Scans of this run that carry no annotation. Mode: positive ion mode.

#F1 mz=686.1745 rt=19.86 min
73.047 (33), 207.032 (31), 223.063 (100), 225.042 (39), 281.051 (70), 297.081 (30), 299.061 (63), 355.069 (64), 371.100 (65), 686.181 (31)

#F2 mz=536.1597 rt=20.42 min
73.047 (39), 147.065 (50), 149.044 (48), 281.051 (100), 282.052 (29), 299.062 (84), 300.062 (23), 326.965 (17), 503.107 (26), 519.138 (20)

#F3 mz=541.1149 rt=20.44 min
73.046 (2), 147.064 (1), 149.044 (1), 282.053 (2), 283.048 (3), 284.048 (2), 300.062 (1), 301.061 (2), 302.060 (1), 541.120 (100)

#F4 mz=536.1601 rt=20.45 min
73.047 (30), 147.065 (48), 149.044 (46), 281.051 (100), 282.051 (24), 299.061 (86), 300.062 (21), 503.106 (36), 519.138 (21), 536.164 (21)

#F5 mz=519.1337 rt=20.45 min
73.047 (36), 147.065 (48), 149.044 (53), 167.055 (13), 281.050 (100), 282.051 (22), 299.061 (87), 300.062 (23), 415.035 (26), 503.106 (15)

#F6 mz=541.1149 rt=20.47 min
73.047 (1), 147.065 (1), 149.044 (1), 149.062 (1), 282.051 (1), 283.048 (1), 284.049 (1), 300.061 (1), 301.059 (2), 541.120 (100)

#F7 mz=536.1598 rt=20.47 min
73.047 (27), 147.065 (44), 149.044 (38), 281.051 (100), 282.051 (25), 299.061 (77), 300.062 (18), 503.107 (33), 519.139 (22), 536.164 (18)

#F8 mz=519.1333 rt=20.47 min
73.047 (32), 147.065 (53), 149.044 (44), 281.050 (100), 282.051 (26), 283.048 (13), 299.061 (79), 300.062 (21), 415.036 (25), 503.106 (19)

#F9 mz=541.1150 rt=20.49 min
73.047 (1), 147.065 (1), 149.045 (1), 282.053 (1), 283.048 (2), 284.049 (1), 301.060 (1), 302.060 (1), 506.106 (1), 541.121 (100)

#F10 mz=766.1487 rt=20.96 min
73.048 (7), 766.158 (100)

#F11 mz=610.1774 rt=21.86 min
73.047 (83), 147.065 (41), 149.044 (33), 221.084 (63), 266.999 (52), 281.051 (43), 285.009 (44), 299.062 (35), 355.069 (100), 610.184 (71)

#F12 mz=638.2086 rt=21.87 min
638.215 (100)

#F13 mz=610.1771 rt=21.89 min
73.047 (69), 147.065 (38), 149.044 (30), 221.084 (58), 266.998 (55), 281.051 (48), 285.009 (38), 355.069 (100), 356.070 (32), 610.184 (66)

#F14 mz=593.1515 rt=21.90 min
73.047 (53), 149.044 (18), 221.084 (25), 239.094 (20), 266.999 (23), 281.051 (18), 285.009 (25), 299.061 (20), 355.070 (100), 356.071 (36)

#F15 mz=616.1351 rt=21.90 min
73.047 (40), 223.082 (20), 268.996 (17), 283.049 (14), 287.008 (15), 357.066 (36), 358.068 (29), 359.067 (31), 614.182 (64), 616.140 (100)

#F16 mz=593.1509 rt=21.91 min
73.047 (73), 147.065 (24), 149.045 (26), 221.083 (40), 266.999 (40), 281.051 (27), 285.009 (35), 299.061 (24), 355.069 (100), 356.070 (31)

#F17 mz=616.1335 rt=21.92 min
73.047 (24), 223.081 (15), 268.997 (11), 283.048 (13), 287.008 (11), 357.067 (27), 358.068 (21), 359.067 (21), 614.180 (41), 616.140 (100)

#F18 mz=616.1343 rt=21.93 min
73.047 (28), 147.066 (10), 223.081 (12), 268.996 (14), 287.006 (12), 357.068 (20), 358.069 (14), 359.067 (17), 614.181 (30), 616.140 (100)

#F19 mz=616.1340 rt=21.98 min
73.047 (12), 223.083 (8), 268.996 (6), 283.048 (6), 287.007 (6), 357.069 (15), 358.069 (10), 359.066 (12), 614.180 (23), 616.140 (100)

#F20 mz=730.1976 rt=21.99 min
92.049 (3), 120.044 (88), 121.048 (5), 136.021 (11), 138.055 (100), 139.057 (7), 355.069 (7)

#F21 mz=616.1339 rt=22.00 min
73.047 (13), 223.082 (7), 268.998 (7), 283.047 (5), 287.007 (7), 357.068 (14), 358.068 (12), 359.065 (14), 614.182 (24), 616.140 (100)

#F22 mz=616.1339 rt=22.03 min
73.047 (20), 221.084 (8), 223.082 (12), 268.996 (9), 283.048 (9), 357.068 (21), 358.069 (16), 359.066 (16), 614.180 (29), 616.140 (100)

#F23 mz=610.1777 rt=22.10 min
73.047 (67), 147.065 (38), 149.044 (28), 221.084 (60), 266.999 (57), 281.050 (50), 285.009 (35), 355.069 (100), 356.070 (32), 610.184 (70)

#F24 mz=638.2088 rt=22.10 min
638.214 (100)

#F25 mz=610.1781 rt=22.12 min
73.047 (66), 147.065 (38), 149.044 (28), 221.084 (59), 266.998 (57), 281.050 (49), 285.009 (35), 355.069 (100), 356.070 (32), 610.184 (68)

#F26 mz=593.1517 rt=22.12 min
73.047 (38), 221.084 (29), 239.094 (20), 266.998 (22), 281.050 (17), 285.009 (21), 299.061 (15), 355.069 (100), 356.070 (33), 357.067 (17)

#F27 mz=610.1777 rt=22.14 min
73.047 (73), 147.065 (41), 149.044 (31), 221.084 (61), 266.999 (58), 281.051 (48), 285.010 (37), 355.069 (100), 356.070 (30), 610.184 (63)

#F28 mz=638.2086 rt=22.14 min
638.215 (100)

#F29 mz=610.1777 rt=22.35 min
73.047 (99), 147.065 (46), 149.045 (45), 221.084 (66), 266.999 (60), 281.051 (49), 285.010 (50), 299.061 (38), 355.069 (100), 610.185 (71)

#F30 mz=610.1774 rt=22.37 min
73.047 (100), 147.065 (44), 149.044 (43), 221.084 (75), 266.999 (59), 281.050 (42), 285.009 (58), 299.061 (42), 355.069 (100), 610.183 (64)

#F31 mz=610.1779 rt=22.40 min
73.047 (100), 147.065 (46), 149.044 (48), 221.084 (70), 266.998 (54), 281.051 (46), 285.009 (56), 299.061 (48), 355.069 (99), 610.183 (78)

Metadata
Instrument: impact
Run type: blank
Project: Burkholderia trimethoprim LB
Repository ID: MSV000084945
